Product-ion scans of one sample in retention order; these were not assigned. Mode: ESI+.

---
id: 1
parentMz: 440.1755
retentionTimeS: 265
Mz: [431.1745, 349.0062, 325.2189, 303.1663, 251.0115, 233.0008, 221.1542, 186.9880, 151.0825, 136.1761]
int: [999, 510, 466, 447, 526, 541, 379, 616, 428, 372]

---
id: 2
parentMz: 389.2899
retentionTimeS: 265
Mz: [387.3621, 382.0312, 346.2550, 340.3911, 330.1235, 272.8559, 270.2435, 212.9188, 146.0795, 118.0843]
int: [231, 268, 216, 222, 240, 205, 999, 211, 207, 209]

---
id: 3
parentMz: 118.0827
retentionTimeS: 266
Mz: [118.0862]
int: [999]

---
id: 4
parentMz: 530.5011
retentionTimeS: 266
Mz: [509.9980, 507.4956, 461.8076, 424.4880, 405.2421, 369.1382, 223.0267, 191.1344, 146.0922, 131.0475]
int: [343, 999, 321, 337, 434, 334, 350, 421, 340, 353]

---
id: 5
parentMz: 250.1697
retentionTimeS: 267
Mz: [227.9729, 223.0596, 214.9162, 194.9513, 133.0664, 120.9380, 118.0080]
int: [605, 228, 701, 158, 999, 245, 158]

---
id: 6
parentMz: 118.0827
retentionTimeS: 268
Mz: [118.0845, 105.5105, 97.2087]
int: [999, 437, 54]

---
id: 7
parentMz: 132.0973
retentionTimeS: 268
Mz: [132.0982, 113.9730, 99.0130, 86.0964]
int: [517, 226, 299, 999]

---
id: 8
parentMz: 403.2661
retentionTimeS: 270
Mz: [357.1199, 304.0111, 284.2233, 271.2474, 270.2405, 270.2109, 227.2168, 226.2552, 226.2159, 216.9340]
int: [54, 58, 103, 65, 479, 52, 76, 62, 999, 61]

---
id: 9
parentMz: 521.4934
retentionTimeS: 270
Mz: [516.7448, 507.4957, 464.0116, 409.2537, 395.4869, 382.1546, 366.1616, 320.9155, 239.1326, 177.1145]
int: [202, 999, 190, 184, 289, 186, 251, 231, 215, 228]

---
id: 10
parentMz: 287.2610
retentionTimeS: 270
Mz: [271.1747, 270.2419, 251.0961, 227.2194, 226.2154, 212.8805, 107.0675]
int: [20, 89, 22, 80, 999, 21, 22]

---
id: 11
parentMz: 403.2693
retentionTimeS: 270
Mz: [401.6868, 401.1982, 274.8665, 271.2490, 270.2433, 228.2157, 228.1412, 226.2156, 206.9820, 163.1136]
int: [71, 62, 96, 138, 654, 58, 86, 999, 71, 69]

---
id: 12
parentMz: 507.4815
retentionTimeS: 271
Mz: [505.2646, 452.6839, 384.7918, 382.7584, 348.9933, 347.8982, 345.2025, 324.9154, 320.9652, 305.1208]
int: [799, 751, 999, 759, 743, 983, 720, 727, 879, 823]

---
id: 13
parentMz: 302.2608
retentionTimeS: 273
Mz: [284.2611, 284.2248, 284.1433, 266.2488, 248.2357, 236.8922, 236.2364, 226.2172, 191.0510, 185.1031]
int: [343, 176, 199, 999, 131, 191, 260, 236, 131, 132]

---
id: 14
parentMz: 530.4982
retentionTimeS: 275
Mz: [520.0028, 507.5005, 498.4916, 473.2425, 397.9030, 396.8656, 393.9763, 351.3636, 333.1630, 121.1029]
int: [367, 999, 398, 354, 408, 354, 348, 411, 345, 424]

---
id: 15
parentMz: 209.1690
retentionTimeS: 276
Mz: [199.9647, 192.9778, 190.1067, 187.0769, 169.9953, 153.0537, 144.1025, 134.9395, 130.0961, 85.0981]
int: [694, 421, 904, 541, 678, 447, 999, 415, 531, 484]

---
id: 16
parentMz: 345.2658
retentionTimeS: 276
Mz: [343.2948, 335.2418, 327.1010, 298.8916, 297.9020, 242.2365, 241.2348, 240.2309, 227.2158, 226.2145]
int: [141, 39, 27, 34, 28, 32, 300, 999, 76, 221]

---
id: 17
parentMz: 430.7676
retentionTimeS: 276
Mz: [402.2072, 354.8902, 338.8397, 300.0856, 251.0915, 239.1395, 231.1376, 211.1022, 205.1371, 103.0723]
int: [660, 783, 666, 633, 633, 836, 947, 679, 686, 999]

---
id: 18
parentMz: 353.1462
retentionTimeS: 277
Mz: [351.2203, 351.1825, 333.1848, 330.8958, 318.2561, 315.0013, 295.1303, 235.1528, 227.8892, 101.0773]
int: [634, 999, 615, 758, 642, 660, 678, 651, 937, 634]

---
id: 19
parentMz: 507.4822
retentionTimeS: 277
Mz: [505.3135, 498.4963, 429.5214, 229.9095, 208.9603, 183.0390, 147.0962, 133.0959, 103.0712, 102.0676]
int: [946, 999, 466, 533, 537, 586, 458, 448, 471, 462]

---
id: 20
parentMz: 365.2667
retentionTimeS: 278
Mz: [308.2788, 307.2721, 262.2151, 255.1261, 255.0383, 240.2614, 240.2319, 192.9764, 127.0519, 126.0499]
int: [146, 999, 612, 145, 202, 143, 512, 207, 143, 319]

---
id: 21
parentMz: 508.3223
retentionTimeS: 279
Mz: [506.3272, 505.2967, 498.4866, 242.1582, 223.1586, 161.1222, 147.1033, 133.0826, 119.0872, 103.0770]
int: [506, 397, 381, 448, 432, 653, 999, 375, 423, 730]

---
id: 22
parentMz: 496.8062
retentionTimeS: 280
Mz: [420.9425, 417.8138, 374.2422, 294.0895, 293.2016, 273.1920, 177.1112, 147.1091, 131.1108, 117.0910]
int: [376, 331, 370, 357, 321, 347, 999, 344, 337, 800]

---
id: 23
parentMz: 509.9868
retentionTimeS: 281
Mz: [508.0005, 507.4957, 507.2959, 498.9880, 498.4945, 414.9727, 342.8546, 219.1568, 133.0844, 117.0857]
int: [388, 999, 197, 177, 454, 201, 169, 194, 237, 305]

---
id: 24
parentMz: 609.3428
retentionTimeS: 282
Mz: [607.3753, 606.8729, 598.3638, 558.8113, 426.8376, 417.8210, 285.1437, 127.0808, 103.0734, 87.0385]
int: [999, 722, 649, 604, 683, 627, 598, 604, 649, 779]

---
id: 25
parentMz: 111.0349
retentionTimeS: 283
Mz: [109.0364, 109.0163, 100.0407, 100.0298, 99.0119, 88.0215, 79.0162, 74.9931]
int: [249, 384, 394, 418, 816, 999, 833, 335]

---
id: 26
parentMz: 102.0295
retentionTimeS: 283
Mz: [97.0254, 88.0222, 84.9567, 79.0151]
int: [293, 999, 336, 435]

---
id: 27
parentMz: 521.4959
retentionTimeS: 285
Mz: [519.3292, 519.2880, 507.4962, 505.5951, 498.6562, 460.4837, 282.1411, 223.1205, 221.1367, 133.0819]
int: [999, 186, 528, 186, 305, 165, 226, 186, 188, 245]

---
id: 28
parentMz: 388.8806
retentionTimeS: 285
Mz: [372.8941, 368.8998, 353.0372, 320.2322, 314.8521, 312.9102, 290.8999, 274.9044, 247.1288, 195.1442]
int: [500, 480, 485, 466, 719, 438, 999, 490, 423, 433]

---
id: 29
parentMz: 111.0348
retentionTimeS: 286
Mz: [103.8596, 100.0298, 97.0254, 91.0301, 90.8817, 88.0439, 79.0161, 74.9708]
int: [258, 226, 280, 335, 143, 54, 999, 203]

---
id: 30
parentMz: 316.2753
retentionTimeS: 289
Mz: [299.2762, 298.2740, 281.2665, 280.2634, 278.2472, 262.2532, 260.2356, 250.2503, 198.1910, 197.1901]
int: [42, 292, 190, 999, 87, 73, 40, 221, 34, 56]

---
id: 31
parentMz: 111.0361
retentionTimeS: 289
Mz: [88.0249]
int: [999]

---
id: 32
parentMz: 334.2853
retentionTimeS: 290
Mz: [316.2810, 316.2071, 298.2680, 281.9105, 249.1113, 227.1338, 193.0197, 181.0528, 149.0547, 123.1147]
int: [747, 999, 486, 729, 783, 486, 594, 666, 576, 783]

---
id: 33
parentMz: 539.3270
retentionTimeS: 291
Mz: [537.3122, 306.1544, 297.1852, 283.1737, 177.1106, 175.1265, 147.1007, 133.0877, 117.0908, 103.0741]
int: [344, 314, 337, 320, 694, 255, 999, 973, 738, 798]

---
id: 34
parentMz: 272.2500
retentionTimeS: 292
Mz: [266.9816, 266.0117, 254.2426, 252.9567, 252.0879, 240.0818, 222.9426, 222.9229, 167.0984]
int: [364, 435, 999, 358, 605, 723, 406, 441, 399]

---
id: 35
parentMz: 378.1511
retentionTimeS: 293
Mz: [367.1797, 360.1559, 353.9012, 300.9291, 288.1770, 284.1868, 263.0946, 229.8841, 204.1040, 184.0780]
int: [213, 999, 268, 268, 290, 191, 188, 283, 273, 206]

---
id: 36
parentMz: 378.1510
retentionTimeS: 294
Mz: [362.1420, 361.1517, 360.1494, 349.8776, 270.1869, 252.1692, 240.2301, 236.1799, 205.0235, 177.9806]
int: [89, 94, 999, 93, 78, 96, 235, 82, 78, 125]

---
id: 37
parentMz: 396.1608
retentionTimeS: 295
Mz: [379.1667, 378.3772, 378.1624, 360.1501, 306.8286, 292.1166, 284.1834, 266.1836, 263.0914, 193.9785]
int: [139, 61, 999, 429, 51, 42, 42, 62, 43, 41]

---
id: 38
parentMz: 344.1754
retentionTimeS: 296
Mz: [333.8699, 311.3788, 299.1720, 272.8780, 261.8753, 240.2365, 212.9203, 183.1753, 163.0247, 162.0169]
int: [351, 341, 240, 270, 240, 756, 385, 381, 236, 999]

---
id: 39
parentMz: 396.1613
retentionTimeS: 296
Mz: [379.2192, 379.1689, 378.1627, 339.9493, 323.8489, 283.0193, 165.0895, 149.0065, 145.0841, 89.0567]
int: [120, 279, 999, 117, 164, 117, 135, 125, 118, 145]

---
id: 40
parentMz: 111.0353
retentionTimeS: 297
Mz: [99.9279, 99.0093, 97.0234, 88.0213, 74.9285]
int: [119, 272, 169, 999, 247]

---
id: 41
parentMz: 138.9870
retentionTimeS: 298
Mz: [138.9894, 120.9809, 111.0741, 102.9688, 84.9570]
int: [999, 504, 257, 514, 744]

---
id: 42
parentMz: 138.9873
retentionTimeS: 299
Mz: [138.9895, 121.9860, 120.9809, 102.9696, 84.9575]
int: [999, 158, 451, 674, 427]

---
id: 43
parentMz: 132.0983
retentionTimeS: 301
Mz: [132.1005, 113.9648, 105.8629, 86.0949]
int: [999, 222, 36, 532]

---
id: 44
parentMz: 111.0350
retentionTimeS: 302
Mz: [100.0311, 97.0261, 91.0256, 88.0212, 87.9943, 74.9742]
int: [724, 999, 637, 475, 454, 196]

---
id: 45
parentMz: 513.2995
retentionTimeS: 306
Mz: [327.1997, 283.1762, 251.0804, 221.1501, 177.1104, 133.0853, 124.0785, 90.0618, 89.0583, 87.0520]
int: [135, 221, 190, 172, 458, 999, 324, 150, 343, 142]

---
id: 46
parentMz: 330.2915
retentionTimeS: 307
Mz: [330.2957, 300.1711, 295.2750, 294.2757, 289.0699, 254.2459, 228.9633, 224.0995, 211.2032, 123.1127]
int: [626, 266, 260, 289, 321, 999, 252, 342, 242, 326]

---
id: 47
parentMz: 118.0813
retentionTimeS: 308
Mz: [118.3216, 118.0857, 118.0339, 117.0100]
int: [52, 999, 108, 62]

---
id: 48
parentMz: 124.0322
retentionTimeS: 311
Mz: [124.0351, 114.0418, 104.9998]
int: [540, 999, 749]

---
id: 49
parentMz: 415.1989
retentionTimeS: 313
Mz: [412.7442, 395.8439, 314.8350, 283.0974, 258.9751, 135.0816, 120.0863, 119.1123, 119.0844, 91.0529]
int: [145, 66, 69, 76, 73, 170, 162, 55, 999, 83]

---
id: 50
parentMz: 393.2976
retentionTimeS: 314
Mz: [366.3951, 354.8462, 335.2961, 333.1775, 290.2475, 268.2626, 233.8825, 194.9255, 137.0158, 100.0760]
int: [515, 578, 692, 479, 999, 453, 458, 572, 500, 562]

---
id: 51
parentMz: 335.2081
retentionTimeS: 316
Mz: [319.2755, 319.1444, 317.8903, 317.1991, 306.9385, 302.8957, 267.0555, 194.9032, 164.1151, 95.0826]
int: [344, 672, 697, 164, 999, 431, 370, 413, 448, 723]

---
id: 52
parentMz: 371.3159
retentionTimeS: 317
Mz: [343.3960, 331.1374, 269.2706, 268.2640]
int: [35, 22, 113, 999]

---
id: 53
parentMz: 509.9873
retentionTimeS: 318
Mz: [508.0100, 507.4976, 499.4956, 498.9974, 498.4939, 283.1762, 177.1075, 133.0873, 89.0575, 87.0445]
int: [445, 598, 282, 270, 999, 477, 367, 919, 295, 422]

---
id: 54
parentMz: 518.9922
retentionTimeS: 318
Mz: [517.3177, 516.3126, 507.4955, 498.4886, 177.1115, 147.1010, 146.0934, 133.0830, 103.0783, 89.0612]
int: [431, 187, 999, 580, 212, 301, 192, 519, 266, 383]

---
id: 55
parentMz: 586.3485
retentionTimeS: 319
Mz: [496.7906, 495.8083, 421.9379, 400.8541, 188.0590, 177.1100, 147.0989, 133.0861, 117.0949, 102.0677]
int: [245, 211, 229, 257, 216, 999, 265, 652, 578, 224]

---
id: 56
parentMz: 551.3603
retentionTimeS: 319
Mz: [548.3377, 221.1338, 179.1257, 177.1100, 168.1072, 133.0847, 131.1072, 103.0752, 89.0573, 87.0431]
int: [289, 195, 212, 673, 190, 999, 279, 755, 252, 201]

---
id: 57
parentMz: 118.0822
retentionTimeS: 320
Mz: [106.5007, 99.0959]
int: [999, 504]

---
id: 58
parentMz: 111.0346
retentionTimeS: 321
Mz: [111.0371, 88.0215, 87.0026, 79.0166]
int: [428, 999, 121, 585]

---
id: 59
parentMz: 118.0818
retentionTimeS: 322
Mz: [118.0867]
int: [999]

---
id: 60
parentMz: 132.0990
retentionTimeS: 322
Mz: [132.1016, 113.9934, 113.9611, 86.1071]
int: [999, 315, 330, 436]

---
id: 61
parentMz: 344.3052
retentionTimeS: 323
Mz: [336.8618, 327.9050, 327.2744, 326.3118, 309.2921, 308.2921, 288.2478, 256.9427, 227.1382, 81.0676]
int: [133, 176, 120, 247, 138, 999, 131, 171, 149, 193]

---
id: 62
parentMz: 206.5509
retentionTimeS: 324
Mz: [204.0517, 198.0144, 197.0117, 195.0493, 188.9641, 179.0022, 160.9893, 151.9787, 106.0344, 105.0314]
int: [229, 49, 243, 64, 50, 92, 102, 65, 49, 999]

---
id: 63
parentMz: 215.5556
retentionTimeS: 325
Mz: [205.0173, 197.0867, 197.0153, 195.0447, 179.0082, 160.9877, 106.0394, 105.0478, 105.0326]
int: [340, 197, 673, 809, 150, 985, 578, 544, 999]

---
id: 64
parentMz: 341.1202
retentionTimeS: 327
Mz: [312.6667, 312.0669, 305.0988, 301.1345, 286.9190, 275.9042, 263.9143, 227.2192, 193.9906, 190.9545]
int: [250, 180, 238, 280, 199, 216, 207, 314, 323, 999]

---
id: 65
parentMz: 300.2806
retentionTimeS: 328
Mz: [283.2779, 282.3272, 282.2783, 263.0782, 252.2710, 247.0836, 222.0977, 119.0834, 111.1150, 96.0806]
int: [106, 75, 999, 74, 196, 69, 66, 77, 73, 90]

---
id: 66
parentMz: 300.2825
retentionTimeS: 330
Mz: [300.2839, 283.2848, 282.2778, 276.9305, 269.1851, 263.0805, 254.9062, 228.9684, 212.0753, 207.0972]
int: [248, 192, 999, 167, 125, 130, 126, 120, 141, 134]

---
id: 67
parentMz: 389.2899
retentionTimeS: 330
Mz: [368.8860, 366.8701, 358.3691, 339.3967, 332.6711, 301.1615, 265.0947, 256.8935, 255.2518, 254.2463]
int: [229, 88, 180, 98, 105, 126, 91, 134, 369, 999]

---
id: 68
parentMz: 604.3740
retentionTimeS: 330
Mz: [601.3659, 190.1216, 179.1311, 177.1123, 161.1190, 147.1026, 133.0854, 117.0909, 103.0748, 89.0620]
int: [328, 321, 384, 608, 332, 667, 999, 438, 705, 565]

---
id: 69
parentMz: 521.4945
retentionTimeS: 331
Mz: [519.3420, 512.1625, 507.4971, 498.9892, 498.5330, 498.4839, 480.4747, 401.2795, 364.2627, 147.1302]
int: [240, 210, 999, 296, 223, 225, 248, 192, 245, 207]

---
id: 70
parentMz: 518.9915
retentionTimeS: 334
Mz: [516.9592, 516.4981, 507.4930, 498.4881, 433.1799, 209.1288, 192.1305, 133.0864, 103.0761, 89.0575]
int: [168, 326, 999, 457, 152, 179, 166, 497, 300, 210]

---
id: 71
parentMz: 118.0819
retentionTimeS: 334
Mz: [118.0856, 100.0268]
int: [999, 77]

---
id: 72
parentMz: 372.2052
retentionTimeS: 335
Mz: [370.2198, 342.1924, 333.1562, 329.8808, 282.8582, 272.0387, 268.2619, 206.8730, 163.0251, 162.0199]
int: [132, 155, 140, 204, 129, 118, 469, 123, 268, 999]

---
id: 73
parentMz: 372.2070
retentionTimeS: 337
Mz: [339.8871, 333.8893, 296.9776, 279.1057, 268.2685, 235.0915, 230.9078, 163.0194, 162.0177, 147.0669]
int: [96, 116, 123, 108, 90, 136, 87, 108, 999, 144]

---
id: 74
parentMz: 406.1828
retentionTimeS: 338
Mz: [404.2796, 404.1853, 388.1807, 384.9418, 317.8118, 302.0971, 269.0096, 231.8935, 196.9111, 95.0420]
int: [351, 353, 999, 232, 254, 314, 317, 247, 288, 324]

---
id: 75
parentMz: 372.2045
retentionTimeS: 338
Mz: [370.2278, 361.1454, 339.1624, 329.2124, 286.3272, 266.8330, 233.0804, 162.0187, 137.1301, 117.0545]
int: [365, 270, 300, 308, 388, 292, 369, 999, 346, 254]

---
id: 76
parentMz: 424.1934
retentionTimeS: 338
Mz: [412.9805, 407.1957, 406.1937, 383.0503, 374.8966, 338.9159, 332.8475, 325.3225, 320.2923, 195.1316]
int: [210, 170, 999, 133, 199, 175, 138, 138, 299, 133]

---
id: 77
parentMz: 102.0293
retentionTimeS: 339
Mz: [97.0255, 88.0199, 84.9594, 79.0181]
int: [999, 941, 330, 412]

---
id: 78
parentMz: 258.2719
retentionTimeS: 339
Mz: [256.3005, 240.2661, 222.9239]
int: [999, 517, 704]

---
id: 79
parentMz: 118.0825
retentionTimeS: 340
Mz: [118.0841, 100.0231, 78.0481]
int: [999, 246, 43]

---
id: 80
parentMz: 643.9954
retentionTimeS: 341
Mz: [642.4055, 515.2823, 488.7982, 468.7447, 419.8394, 312.8731, 190.1242, 133.0834, 129.0874, 102.0724]
int: [595, 368, 361, 361, 400, 371, 400, 999, 397, 436]

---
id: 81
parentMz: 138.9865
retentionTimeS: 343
Mz: [121.9859, 120.9808, 102.9712, 84.9597]
int: [225, 569, 999, 610]

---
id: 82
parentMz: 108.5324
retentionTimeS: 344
Mz: [98.0841, 97.0304, 88.0197, 79.0157]
int: [68, 999, 383, 250]

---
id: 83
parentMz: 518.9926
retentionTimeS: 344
Mz: [508.0045, 507.4893, 503.6697, 500.0266, 498.4899, 342.9210, 321.9418, 319.2061, 223.9355, 177.1105]
int: [553, 999, 455, 500, 782, 486, 473, 486, 508, 517]

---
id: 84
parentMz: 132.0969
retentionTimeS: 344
Mz: [121.8603, 113.9619, 86.0981]
int: [212, 776, 999]

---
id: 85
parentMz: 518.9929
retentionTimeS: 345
Mz: [517.3110, 515.9750, 507.9958, 507.5011, 498.4932, 387.0279, 257.1375, 147.1012, 133.0808, 124.0780]
int: [400, 329, 227, 999, 692, 221, 221, 262, 221, 223]

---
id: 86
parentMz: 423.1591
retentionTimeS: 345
Mz: [407.1413, 406.1615, 405.1590, 397.0671, 389.0210, 387.1527, 351.1446, 346.3715, 279.2063, 265.0715]
int: [150, 246, 999, 171, 162, 436, 204, 169, 130, 148]

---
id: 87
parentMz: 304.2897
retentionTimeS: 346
Mz: [302.1682, 285.2843, 284.9384, 250.8108, 247.0775, 244.0619, 209.0446, 184.1126, 175.0358, 118.8471]
int: [446, 660, 437, 161, 999, 348, 607, 580, 687, 161]

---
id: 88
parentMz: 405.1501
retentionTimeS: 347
Mz: [405.1561, 403.2736, 402.9967, 396.1541, 387.3000, 387.1502, 373.1873, 369.1336, 351.1243, 258.9946]
int: [999, 334, 219, 190, 222, 629, 177, 412, 290, 179]

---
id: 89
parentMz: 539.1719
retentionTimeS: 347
Mz: [509.9958, 498.9368, 489.1153, 486.5850, 461.1219, 377.9760, 178.1185, 175.0992, 133.0801, 127.0550]
int: [504, 485, 586, 624, 562, 485, 480, 591, 999, 538]

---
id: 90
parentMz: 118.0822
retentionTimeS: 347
Mz: [118.0857, 105.0139, 90.5021]
int: [999, 247, 39]

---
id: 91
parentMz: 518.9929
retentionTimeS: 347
Mz: [517.3210, 508.0167, 507.4978, 503.3584, 498.4922, 496.4878, 400.6721, 395.4866, 319.8750, 220.1438]
int: [902, 363, 771, 349, 999, 494, 411, 339, 332, 477]

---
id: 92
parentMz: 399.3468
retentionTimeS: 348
Mz: [298.2993, 297.2971, 296.2950]
int: [31, 206, 999]

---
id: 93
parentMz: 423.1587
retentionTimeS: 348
Mz: [412.6953, 406.1712, 405.4222, 405.1590, 387.1454, 369.1335, 351.1257, 329.1797, 321.2934, 259.1326]
int: [148, 330, 132, 999, 398, 214, 140, 128, 132, 124]

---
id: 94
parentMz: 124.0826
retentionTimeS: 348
Mz: [88.9952]
int: [999]

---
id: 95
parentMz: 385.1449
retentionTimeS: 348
Mz: [370.1494, 367.1453, 304.1809, 287.1933, 279.1870, 269.1813, 261.1734, 234.8946, 192.8736, 181.0518]
int: [123, 999, 143, 359, 192, 173, 230, 124, 143, 129]

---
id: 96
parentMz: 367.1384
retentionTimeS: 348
Mz: [309.1573, 306.2059, 297.1933, 287.1942, 277.2188, 261.1745, 248.9409, 225.1458, 133.1047, 125.0415]
int: [559, 412, 581, 999, 485, 485, 468, 654, 406, 542]

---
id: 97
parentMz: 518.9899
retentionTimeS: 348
Mz: [507.4905, 451.5023, 357.2899, 223.0952, 177.1064, 161.1176, 139.0376, 119.0879, 105.0404, 83.0484]
int: [999, 187, 183, 185, 296, 219, 189, 221, 202, 219]

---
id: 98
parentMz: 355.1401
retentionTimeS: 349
Mz: [353.2115, 340.9106, 319.1190, 318.8707, 272.8889, 268.0855, 264.8714, 190.9519, 189.0792, 171.1191]
int: [654, 681, 627, 817, 790, 954, 636, 999, 799, 681]

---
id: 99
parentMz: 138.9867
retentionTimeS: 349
Mz: [120.9979, 120.9788, 102.9700, 84.9587]
int: [414, 999, 991, 983]

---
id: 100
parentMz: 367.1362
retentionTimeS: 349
Mz: [349.1434, 344.8839, 307.2070, 303.1846, 287.1912, 269.1830, 259.1552, 248.1389, 200.9957, 83.0868]
int: [585, 585, 611, 651, 861, 972, 999, 598, 591, 677]

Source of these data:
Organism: Homo sapiens
Acquired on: maXis
Clinical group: healthy
Material: facial skin swab
Method: C18 reverse phase, ESI positive, maXis
Extract: ethanol-water 1:1
Project: Shiseido skin samples
Keywords: skin, beauty products
MassIVE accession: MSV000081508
